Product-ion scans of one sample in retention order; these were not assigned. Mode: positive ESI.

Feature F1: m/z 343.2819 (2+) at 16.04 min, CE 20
184.073,100.0  57.070,44.9
53.038,23.6  71.072,20.5
85.098,20.5  98.982,19.7
262.249,15.7  264.265,15.7
304.164,15.7  55.600,14.6
303.179,13.8  121.014,12.6
301.137,12.2  55.053,11.0
236.236,11.0  57.384,4.3

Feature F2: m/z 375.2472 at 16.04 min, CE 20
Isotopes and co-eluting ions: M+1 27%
375.248,100.0  336.147,6.3
250.251,5.8  258.915,4.4
99.874,1.5

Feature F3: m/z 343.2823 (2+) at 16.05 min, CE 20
184.072,100.0  57.069,59.6
85.064,30.1  262.252,28.4
264.267,26.8  345.223,24.6
45.032,19.1  55.060,16.4
287.124,15.3  59.578,14.8
165.160,13.7  265.258,13.7
345.565,11.5  86.171,10.9
82.077,6.6  345.132,6.0
68.223,4.9  76.177,4.9

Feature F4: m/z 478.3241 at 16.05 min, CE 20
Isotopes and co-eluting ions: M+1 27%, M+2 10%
478.321,100.0  239.144,91.1
417.310,76.1  124.935,73.1
339.286,71.6  133.083,55.2
169.013,43.3  246.039,37.3
74.890,13.4  75.938,13.4
216.224,13.4  291.777,13.4
361.039,13.4

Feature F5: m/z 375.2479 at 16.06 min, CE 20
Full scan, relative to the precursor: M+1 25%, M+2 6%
375.247,100.0  57.077,14.2
335.977,12.9  69.942,8.5
340.424,3.1  106.058,2.0
128.930,2.0  188.775,2.0
295.826,2.0  324.317,2.0
331.718,2.0

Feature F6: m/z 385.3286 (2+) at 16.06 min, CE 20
184.072,100.0  57.070,26.4
264.267,18.7  262.244,14.1
60.080,13.9  98.984,13.1
45.034,12.8  157.098,12.5
265.275,11.7  41.021,9.6
56.049,9.3  185.080,8.8
341.354,8.3  304.181,7.7
340.359,6.1  375.338,4.5
388.835,4.5

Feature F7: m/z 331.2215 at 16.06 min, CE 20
331.223,100.0  59.049,48.6
164.116,48.6  79.054,39.5
71.919,8.3  215.259,8.3

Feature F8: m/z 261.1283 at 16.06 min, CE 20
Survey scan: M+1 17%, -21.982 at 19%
261.130,100.0  177.072,13.2

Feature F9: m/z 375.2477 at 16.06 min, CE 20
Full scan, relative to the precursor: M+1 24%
375.249,100.0  184.071,8.2
249.117,4.8  92.004,2.0
102.109,2.0  139.014,2.0
143.844,2.0  167.074,2.0
198.852,2.0  218.165,2.0
326.807,2.0  334.271,2.0

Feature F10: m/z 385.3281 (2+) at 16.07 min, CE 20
184.071,100.0  264.268,83.9
60.081,40.2  45.037,39.6
180.147,37.4  41.040,33.3
66.044,29.3  71.086,28.1
166.065,27.6  236.235,24.7
262.251,24.1  67.054,23.0
43.054,21.8  135.114,20.7
278.283,20.7  197.035,19.5
184.273,6.9  63.506,5.2

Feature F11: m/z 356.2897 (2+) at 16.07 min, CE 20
184.074,100.0  45.034,98.1
41.038,87.7  53.038,60.4
67.054,52.8  220.197,51.9
121.102,49.0  115.124,43.4
124.998,42.5  264.784,37.7
264.266,26.4  284.292,26.4
229.026,24.5  94.063,20.8
61.294,8.5  118.503,8.5
138.448,8.5  216.381,8.5

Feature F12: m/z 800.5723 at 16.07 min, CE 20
184.071,100.0  782.560,10.2
783.567,8.3  124.997,7.8
146.980,5.3  185.075,4.8
780.550,4.8  798.552,4.6

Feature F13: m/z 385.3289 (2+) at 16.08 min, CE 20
264.267,100.0  184.071,50.3
124.997,45.5  41.038,30.1
430.313,30.1  387.189,29.4
368.377,28.0  135.116,25.9
57.095,22.4  535.310,22.4
177.074,16.8  156.980,14.7
447.331,14.0  43.053,12.6
121.886,11.9  262.250,10.5
57.663,6.3  74.901,6.3

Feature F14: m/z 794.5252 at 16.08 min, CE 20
184.072,100.0  613.475,58.3
611.460,44.6  794.525,43.7
146.981,40.8  780.548,32.5
614.478,16.1  162.953,14.8
737.463,14.3  622.485,14.1
781.545,13.2  198.112,12.6
313.265,12.6  597.479,12.6
628.584,11.9  621.476,11.3
736.449,11.2  60.094,11.0

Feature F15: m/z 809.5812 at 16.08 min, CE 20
184.072,100.0  146.981,16.8
809.581,9.8  807.553,5.1
124.999,4.5

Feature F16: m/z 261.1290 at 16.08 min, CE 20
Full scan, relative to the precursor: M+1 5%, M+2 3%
261.129,100.0  159.078,15.6
150.197,3.3  198.868,3.3

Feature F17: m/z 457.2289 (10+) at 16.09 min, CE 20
457.228,100.0  45.034,49.6
55.053,49.6  337.251,42.0
424.265,41.2  302.003,39.7
422.372,35.1  460.329,34.4
67.054,29.8  239.988,29.8
658.433,29.8  85.101,29.0
301.212,27.5  226.177,26.7
361.275,25.2  459.422,25.2
184.073,24.4  316.991,24.4

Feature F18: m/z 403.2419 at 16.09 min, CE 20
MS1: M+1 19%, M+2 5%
403.239,100.0  184.069,61.1
185.068,45.8  274.111,35.7
41.038,35.0  225.162,31.8
145.102,30.6  264.276,29.3
155.016,21.0  329.181,21.0
145.116,20.4  240.231,12.7
327.219,12.7  302.090,5.7
361.081,5.7  390.446,5.7

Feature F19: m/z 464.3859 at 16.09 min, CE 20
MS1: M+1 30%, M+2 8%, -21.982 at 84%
464.385,100.0  343.194,8.6
184.069,7.3  136.990,6.3
427.803,6.2  124.997,5.9
290.889,5.7  189.008,5.0
291.189,4.8  83.010,4.4
273.256,4.4  430.300,4.4
185.982,4.1  199.094,4.0
348.203,2.6  138.980,2.0
86.091,1.6  55.969,1.2

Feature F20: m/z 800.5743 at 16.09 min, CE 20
184.072,100.0  780.546,7.0
781.546,6.3  621.482,6.1
146.980,5.5  800.571,4.3
798.552,4.1  782.570,4.1
784.575,4.1

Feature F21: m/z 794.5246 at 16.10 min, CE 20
184.072,100.0  146.981,56.2
794.525,43.7  780.545,42.3
613.477,40.6  611.465,25.6
612.462,21.0  614.485,19.2
782.559,16.7  621.484,12.7
737.465,12.3  57.070,9.8
735.474,9.8  781.557,9.2
722.477,8.9  173.261,8.7
481.224,8.3  695.447,8.0

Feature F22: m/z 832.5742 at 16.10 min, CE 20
184.072,100.0  832.581,89.9
146.980,63.5  651.525,45.8
776.584,28.5  652.593,27.7
830.559,24.5  824.347,24.1
652.609,23.7  467.252,21.3
650.575,21.3  830.580,20.5
651.595,20.1  711.903,20.1
780.542,19.7  649.512,18.9
57.072,18.5  283.998,18.1

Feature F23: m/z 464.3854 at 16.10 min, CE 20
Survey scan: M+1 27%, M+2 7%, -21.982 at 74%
464.385,100.0  287.159,10.7
207.112,9.9  194.999,6.7
387.083,5.2  387.101,4.5
369.345,4.3  135.102,1.6
143.061,1.6  203.920,1.6
220.061,1.6  295.721,1.6
382.161,1.6  443.669,1.6

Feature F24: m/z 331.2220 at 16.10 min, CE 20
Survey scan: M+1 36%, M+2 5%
331.221,100.0  61.040,79.2
46.061,18.2  311.938,11.7

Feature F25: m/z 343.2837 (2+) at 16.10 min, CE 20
264.265,100.0  57.070,96.5
41.038,91.4  57.076,89.6
85.101,87.9  57.254,81.1
265.266,75.9  237.256,70.7
43.054,67.2  45.033,53.5
184.073,53.5  311.087,51.7
248.233,50.0  135.116,34.5
61.039,27.6  185.165,27.6
49.154,15.5  100.502,15.5

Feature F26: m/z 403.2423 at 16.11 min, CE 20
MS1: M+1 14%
403.241,100.0  184.072,34.2
67.053,30.6  209.040,24.4
391.260,20.7  302.281,20.2
135.056,17.6  344.325,15.5
370.346,12.4  386.237,12.4
182.789,4.7  357.666,4.7

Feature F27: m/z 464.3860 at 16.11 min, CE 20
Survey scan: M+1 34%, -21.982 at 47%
464.387,100.0  231.159,4.7
379.986,4.2  151.005,4.0
166.061,3.1  359.205,2.8
222.017,2.7  62.981,2.3
85.100,2.1  397.161,1.8
413.492,1.6  60.946,0.7
192.241,0.7  365.106,0.7

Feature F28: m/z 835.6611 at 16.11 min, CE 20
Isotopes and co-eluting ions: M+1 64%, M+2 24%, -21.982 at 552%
652.593,100.0  835.661,83.3
184.072,78.3  653.598,39.8
776.584,33.8  650.517,22.6
833.580,20.9  569.406,18.1
777.591,16.2  622.485,14.5
577.513,13.3  650.578,13.3
780.550,12.6  132.045,12.4
449.252,11.9  651.526,11.9
466.287,11.7  59.048,11.4

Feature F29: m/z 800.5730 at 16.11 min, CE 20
184.072,100.0  782.565,9.0
185.076,7.9  798.547,7.2
780.542,7.2  124.999,5.6

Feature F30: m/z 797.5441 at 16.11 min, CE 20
184.072,100.0  613.474,31.6
797.537,12.6  146.980,10.9
782.564,8.1  124.999,6.9
780.544,6.6  57.069,5.8
781.552,5.4  185.077,4.5
795.531,4.4  652.595,4.3
738.461,4.2

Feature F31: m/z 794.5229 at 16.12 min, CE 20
184.071,100.0  146.981,71.5
613.475,65.5  611.458,43.1
794.528,27.1  612.461,16.0
124.999,15.4  737.460,13.9
782.559,12.9  124.141,12.3
613.503,11.4  780.549,11.2
792.576,10.8  622.486,8.6
782.593,8.5  573.482,8.0
512.216,7.9  309.271,7.7

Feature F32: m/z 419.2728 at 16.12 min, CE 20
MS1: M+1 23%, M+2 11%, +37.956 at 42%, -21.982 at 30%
419.273,100.0  184.070,25.4
59.047,9.6  124.997,9.6
342.269,8.7  293.140,8.5
417.188,7.8  320.184,7.1
279.070,6.1  341.183,5.6
209.979,2.1  301.369,2.1
350.027,2.1  375.955,2.1
387.940,2.1

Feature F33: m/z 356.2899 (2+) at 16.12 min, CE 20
184.075,100.0  264.266,82.1
45.033,65.5  124.999,63.1
81.070,59.5  154.075,57.1
43.029,48.8  284.293,31.0
487.442,28.6  428.286,19.0
41.991,10.7  54.739,10.7
67.052,10.7  81.531,10.7
104.615,10.7  105.452,10.7
203.377,10.7  227.583,10.7

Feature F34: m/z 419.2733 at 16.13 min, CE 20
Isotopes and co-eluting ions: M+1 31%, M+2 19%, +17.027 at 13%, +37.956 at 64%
419.273,100.0  57.072,15.6
252.134,12.9  155.024,11.8
184.073,9.1  155.011,8.6
190.999,8.4  335.147,8.1
341.174,7.9  166.063,7.0
312.232,6.8  98.973,6.6
310.095,6.6  412.753,5.0
186.081,2.5  191.197,2.0
300.759,2.0  341.299,2.0

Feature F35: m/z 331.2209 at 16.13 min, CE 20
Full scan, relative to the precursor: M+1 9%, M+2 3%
331.222,100.0  207.060,52.8
313.272,34.2  145.104,30.9
53.025,7.3  217.205,7.3
255.175,7.3  263.768,7.3
318.779,7.3

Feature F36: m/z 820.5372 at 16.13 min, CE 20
184.073,100.0  637.472,49.4
146.982,28.1  818.580,19.7
638.576,19.5  60.081,18.7
820.539,17.4  652.591,15.9
227.564,15.5  639.484,15.0
67.054,14.1  804.549,13.3
640.497,13.1  760.453,11.2
730.501,10.7  45.033,10.5
203.177,10.1  638.474,9.2

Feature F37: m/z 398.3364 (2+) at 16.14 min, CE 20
45.033,100.0  184.071,95.6
264.265,57.9  55.054,54.4
71.085,53.5  124.999,49.5
165.088,49.5  98.983,44.1
86.095,38.6  57.070,27.2
58.073,26.2  44.058,23.3
69.068,23.3  60.081,22.8
127.005,22.8  41.037,21.8
91.054,20.3  402.236,20.3

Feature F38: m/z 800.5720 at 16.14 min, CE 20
184.072,100.0  782.562,10.0
185.075,8.4  780.545,6.5
86.096,6.1  124.998,6.0
783.565,5.2  621.480,4.8
146.980,4.2  798.535,4.2

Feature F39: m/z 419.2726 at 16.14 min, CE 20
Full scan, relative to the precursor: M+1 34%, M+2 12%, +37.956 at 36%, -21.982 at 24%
419.273,100.0  184.071,23.5
43.055,14.7  127.146,14.5
136.045,13.6  155.008,13.0
197.011,12.1  260.234,10.5
248.265,10.1  167.011,8.8
226.960,8.8  161.997,8.6
165.020,8.1  71.083,7.7
121.101,7.0  262.254,6.6
263.196,4.2  57.071,4.0

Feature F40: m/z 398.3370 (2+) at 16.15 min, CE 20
184.072,100.0  45.034,73.6
57.070,38.2  262.250,33.3
43.055,28.7  58.073,17.2
264.262,17.0  368.390,14.7
183.101,14.1  41.038,13.8
69.069,13.2  104.106,13.2
263.255,12.9  265.265,12.9
321.206,12.6  432.327,11.8
124.996,10.9  81.055,10.6

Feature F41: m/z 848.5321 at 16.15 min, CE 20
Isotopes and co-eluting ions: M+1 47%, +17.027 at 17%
184.072,100.0  663.487,67.5
848.536,59.9  146.979,44.6
781.546,40.1  780.549,38.2
599.489,35.0  846.628,35.0
147.983,33.1  381.297,31.8
59.048,31.2  783.560,28.7
600.497,26.1  664.556,25.5
722.476,24.8  792.548,24.8
802.072,24.2  607.504,23.6

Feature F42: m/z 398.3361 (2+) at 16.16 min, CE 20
184.071,100.0  45.034,86.9
264.264,76.9  43.053,55.4
57.069,52.7  55.054,46.5
400.410,35.4  262.250,29.6
265.270,23.8  45.039,22.7
61.039,21.9  109.102,20.8
85.099,20.4  41.038,20.0
53.037,20.0  86.099,18.1
71.084,17.3  169.003,17.3

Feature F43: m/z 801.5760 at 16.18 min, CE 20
184.072,100.0  621.481,15.5
782.564,10.5  146.980,9.1
783.566,8.7  799.666,6.3

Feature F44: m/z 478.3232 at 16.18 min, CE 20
72.043,100.0  163.964,64.2
369.350,45.7  55.053,38.3
469.983,21.0  461.194,13.6
213.846,11.1  237.268,11.1
386.091,11.1

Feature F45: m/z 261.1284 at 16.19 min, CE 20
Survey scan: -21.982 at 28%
67.054,100.0  261.128,73.5
111.977,18.4

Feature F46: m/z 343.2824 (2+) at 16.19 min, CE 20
264.266,100.0  184.071,80.0
70.064,75.5  45.034,57.8
125.999,57.8  124.997,53.3
283.255,53.3  44.049,52.2
41.042,44.4  262.256,44.4
148.924,42.2  265.253,20.0
89.011,10.0  94.674,10.0
102.678,10.0  106.715,10.0
107.043,10.0  110.363,10.0

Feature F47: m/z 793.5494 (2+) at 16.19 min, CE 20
184.071,100.0  146.982,41.4
611.461,40.1  795.524,38.0
796.535,34.4  613.477,33.9
780.545,33.7  606.548,23.2
805.546,23.0  612.457,15.7
109.100,15.2  804.540,14.4
797.546,14.1  441.235,12.0
124.999,11.8  781.550,10.7
795.603,10.7  626.575,10.3

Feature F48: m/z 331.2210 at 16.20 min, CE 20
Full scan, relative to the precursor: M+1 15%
331.223,100.0  204.171,37.1
286.246,10.1

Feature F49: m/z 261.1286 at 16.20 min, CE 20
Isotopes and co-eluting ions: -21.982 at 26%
261.129,100.0  141.963,32.2
85.100,27.3  102.007,7.4
174.935,7.4  209.856,7.4

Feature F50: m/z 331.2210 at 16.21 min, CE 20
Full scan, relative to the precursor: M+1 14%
43.054,100.0  79.055,94.8
331.221,62.1  194.048,41.4
82.058,15.5  180.164,15.5
238.063,15.5  258.101,15.5

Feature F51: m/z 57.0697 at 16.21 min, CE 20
49.802,100.0

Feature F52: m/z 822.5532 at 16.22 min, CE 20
184.072,100.0  822.555,68.5
639.488,54.3  820.538,40.3
820.520,32.2  637.474,28.9
640.488,23.5  638.481,22.1
761.471,22.1  763.484,18.6
622.488,17.4  764.478,15.4
641.506,15.0  383.247,14.1
652.586,13.4  187.145,12.8
694.504,12.8  71.072,11.4

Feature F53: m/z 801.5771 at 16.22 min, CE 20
184.071,100.0  146.981,19.2
782.562,17.3  799.661,14.1
783.565,9.8  125.001,7.7
621.482,7.3  185.077,6.6
313.271,5.7  785.579,5.7
781.546,5.6  71.084,4.6
784.570,4.1

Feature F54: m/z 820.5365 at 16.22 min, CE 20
184.071,100.0  820.539,38.5
146.980,25.9  637.475,23.7
638.478,16.3  804.553,14.5
638.579,13.9  639.487,13.8
800.565,13.8  764.486,12.1
818.589,11.7  635.459,11.1
818.524,10.6  124.998,9.4
752.561,7.6  187.079,7.3
762.569,7.3  467.248,6.3

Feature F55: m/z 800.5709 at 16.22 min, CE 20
184.072,100.0  782.560,14.6
146.980,8.9  124.998,7.6
780.547,6.2  185.076,5.8
783.565,5.7  787.234,4.3
621.484,4.3  798.534,4.0

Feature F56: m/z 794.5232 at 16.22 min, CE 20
184.072,100.0  146.980,39.3
780.541,35.8  794.522,29.7
613.476,24.5  611.461,21.9
612.461,21.0  735.450,13.5
86.096,11.9  568.500,10.4
313.275,10.1  759.567,10.0
614.482,9.5  783.698,9.0
621.469,8.4  781.543,8.0
783.561,8.0  355.313,7.9

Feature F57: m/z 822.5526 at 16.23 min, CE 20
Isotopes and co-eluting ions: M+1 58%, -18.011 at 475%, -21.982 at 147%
184.070,100.0  822.556,70.0
820.534,40.5  637.476,39.8
639.489,33.2  638.483,24.9
641.508,21.7  146.982,20.4
806.560,18.3  639.587,18.1
652.597,17.6  640.492,16.0
640.593,15.3  367.271,13.7
763.486,12.6  599.487,12.1
43.054,11.4  261.218,11.4

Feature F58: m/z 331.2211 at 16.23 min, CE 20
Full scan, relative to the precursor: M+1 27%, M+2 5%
161.096,100.0  298.048,97.8
331.226,52.2  109.076,19.6
167.159,19.6  174.937,19.6
248.100,19.6

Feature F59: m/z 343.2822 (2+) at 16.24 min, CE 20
124.994,100.0  264.270,100.0
345.198,88.1  57.070,82.9
184.073,71.0  262.250,69.7
89.058,67.1  71.070,64.5
43.054,50.0  256.258,48.7
60.080,38.2  265.299,34.2
71.083,32.9  58.384,11.8
76.583,11.8  171.556,11.8
205.363,11.8  298.756,11.8

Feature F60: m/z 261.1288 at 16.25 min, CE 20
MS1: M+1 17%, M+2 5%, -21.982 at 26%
109.061,100.0  261.130,80.0
45.055,18.2  44.360,16.4
54.516,16.4  99.262,16.4
112.632,16.4  203.359,16.4

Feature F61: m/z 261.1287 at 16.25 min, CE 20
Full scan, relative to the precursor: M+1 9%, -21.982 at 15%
63.046,100.0  152.673,100.0
154.036,100.0

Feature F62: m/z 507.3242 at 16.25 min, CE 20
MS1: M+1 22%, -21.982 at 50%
507.328,100.0  287.143,15.5
195.975,14.8  421.211,13.1
460.161,10.7  325.271,10.3
156.073,10.0  449.288,10.0
452.108,8.6  301.070,6.9
107.946,3.1  123.017,3.1
142.055,3.1  158.151,3.1
170.114,3.1  190.038,3.1
322.982,3.1  412.993,3.1

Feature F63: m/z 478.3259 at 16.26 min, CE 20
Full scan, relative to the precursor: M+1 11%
478.325,100.0  461.195,54.7
163.014,30.8  164.919,29.1
237.024,28.2  340.286,27.3
391.167,27.3  169.017,25.6
86.095,20.5  341.203,20.5
140.963,7.7  310.873,7.7
343.905,7.7  357.102,7.7

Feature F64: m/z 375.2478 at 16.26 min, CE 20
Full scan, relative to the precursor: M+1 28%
375.248,100.0  194.931,3.4
271.191,1.1  351.139,1.1

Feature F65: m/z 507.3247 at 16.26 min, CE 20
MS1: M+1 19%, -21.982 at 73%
507.325,100.0  45.033,22.9
95.046,15.1  171.062,14.3
421.213,12.7  303.014,10.8
253.051,10.2  271.153,8.9
324.187,7.3  422.215,5.7
367.318,3.2  47.014,2.4
61.994,2.4  85.096,2.4
183.896,2.4

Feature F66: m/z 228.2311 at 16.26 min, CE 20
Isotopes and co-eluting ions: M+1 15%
43.054,100.0  74.057,75.2
44.051,62.0  41.038,57.5
41.044,43.4  44.013,42.5
45.032,42.5  70.064,42.5
228.231,42.5  57.070,41.6
53.038,37.2  88.076,37.2
169.123,31.0  189.113,26.5

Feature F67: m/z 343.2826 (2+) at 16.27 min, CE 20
184.073,100.0  44.050,74.0
67.055,62.0  264.262,60.0
41.038,57.0  263.250,48.0
265.278,44.0  68.049,40.0
247.242,40.0  71.085,37.0
256.262,36.0  273.053,29.0
262.251,27.0  345.037,11.0
47.251,9.0  141.497,9.0
156.456,9.0  184.101,9.0

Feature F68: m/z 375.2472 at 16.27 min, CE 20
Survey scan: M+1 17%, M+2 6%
375.247,100.0  243.068,6.7
249.106,5.4  318.175,5.4
176.983,5.3  183.900,1.4
220.829,1.4  268.996,1.4

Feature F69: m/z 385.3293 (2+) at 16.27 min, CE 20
184.071,100.0  57.069,30.5
45.037,17.4  86.096,15.1
368.387,15.1  129.985,13.8
71.091,13.4  191.179,13.1
262.248,12.1  136.118,11.8
299.884,11.8  340.355,11.5
124.997,9.8  215.176,9.5
478.331,9.5  430.304,8.5
185.076,8.2

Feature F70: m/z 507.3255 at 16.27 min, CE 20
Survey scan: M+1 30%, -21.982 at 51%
507.326,100.0  243.117,44.3
142.059,36.5  57.033,35.3
421.219,22.8  467.034,22.8
468.043,20.4  311.289,18.0
423.225,18.0  343.273,16.2
323.255,7.8  343.200,7.8
41.009,5.4  43.917,5.4
67.948,5.4  232.950,5.4
273.697,5.4  316.038,5.4

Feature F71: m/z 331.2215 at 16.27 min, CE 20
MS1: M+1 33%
331.223,100.0  43.054,61.7
68.048,45.7  71.085,39.5

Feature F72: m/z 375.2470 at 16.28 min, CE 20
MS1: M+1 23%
375.248,100.0  72.045,5.9
335.913,5.8  296.123,4.0
55.054,2.1  48.918,1.0
278.004,1.0  281.707,1.0
353.352,1.0

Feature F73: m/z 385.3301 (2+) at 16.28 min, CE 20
184.072,100.0  43.054,78.9
264.268,43.8  185.074,34.0
450.304,30.9  67.055,26.8
305.169,23.2  85.103,22.2
86.102,22.2  333.749,20.1
125.000,17.5  262.249,17.5
41.029,11.9  266.362,6.7
52.410,4.6  137.171,4.6
215.776,4.6  257.833,4.6

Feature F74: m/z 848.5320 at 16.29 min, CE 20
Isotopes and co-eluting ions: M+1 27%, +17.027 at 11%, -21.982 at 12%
780.546,100.0  665.505,89.0
184.071,66.2  721.466,62.7
848.528,57.9  124.999,44.8
597.479,41.4  789.490,40.0
577.514,35.2  722.475,34.5
846.541,33.1  598.477,31.0
621.476,31.0  632.491,29.0
783.568,28.3  599.497,27.6
603.525,27.6  666.610,27.6

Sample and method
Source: Homo sapiens
MS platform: Bruker TIMS tof MS
Extract: FASP residue (concentrate)
Material: urine
Sample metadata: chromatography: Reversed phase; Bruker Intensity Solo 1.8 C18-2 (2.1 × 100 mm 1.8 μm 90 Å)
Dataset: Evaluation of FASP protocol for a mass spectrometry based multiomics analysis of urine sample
